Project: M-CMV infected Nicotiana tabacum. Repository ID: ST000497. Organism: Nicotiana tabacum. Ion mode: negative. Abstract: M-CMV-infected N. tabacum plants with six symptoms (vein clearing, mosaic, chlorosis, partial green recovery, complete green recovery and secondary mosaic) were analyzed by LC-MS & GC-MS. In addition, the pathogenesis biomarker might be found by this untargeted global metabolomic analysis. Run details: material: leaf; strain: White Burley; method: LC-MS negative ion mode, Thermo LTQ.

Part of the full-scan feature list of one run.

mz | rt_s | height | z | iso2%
823.6 | 339 | 1.7e3 | - | -
549.5 | 339 | 1.7e3 | - | -
641.6 | 339 | 1.7e3 | - | -
385.4 | 339 | 1.6e3 | - | -
540.6 | 339 | 1.4e3 | - | -
471.5 | 339 | 5.6e3 | - | -
710.6 | 339 | 3.0e3 | - | -
443.4 | 339 | 2.9e3 | - | -
907.5 | 339 | 2.6e3 | - | -
656.8 | 339 | 2.3e3 | - | -
850.6 | 339 | 1.7e3 | - | -
469.6 | 339 | 1.7e3 | - | -
893.3 | 339 | 1.5e3 | - | -
351.2 | 339 | 1.4e3 | - | -
100.0 | 339 | 1.2e3 | - | -
941.1 | 339 | 1.1e3 | - | -
688.9 | 339 | 1.1e3 | - | -
947.7 | 339 | 9.7e2 | - | -
461.6 | 340 | 3.8e3 | - | -
905.9 | 340 | 3.1e3 | - | -
942.1 | 340 | 2.9e3 | - | -
887.9 | 340 | 2.7e3 | - | -
378.6 | 340 | 2.7e3 | - | -
879.0 | 340 | 2.7e3 | - | -
861.5 | 340 | 2.2e3 | 1 | -
643.7 | 340 | 2.1e3 | - | -
954.1 | 340 | 1.9e3 | - | -
915.6 | 340 | 1.5e3 | - | -
370.5 | 340 | 1.0e3 | - | -
521.5 | 340 | 2.2e3 | - | -
307.5 | 340 | 1.9e3 | - | -
636.7 | 340 | 1.5e3 | - | -
439.4 | 340 | 1.4e3 | - | -
265.3 | 340 | 1.2e3 | - | -
971.8 | 340 | 1.1e3 | - | -
824.7 | 340 | 1.1e3 | - | -
840.8 | 340 | 5.1e3 | - | -
766.3 | 340 | 3.9e3 | - | -
529.6 | 340 | 2.9e3 | - | -
106.2 | 340 | 2.6e3 | - | -
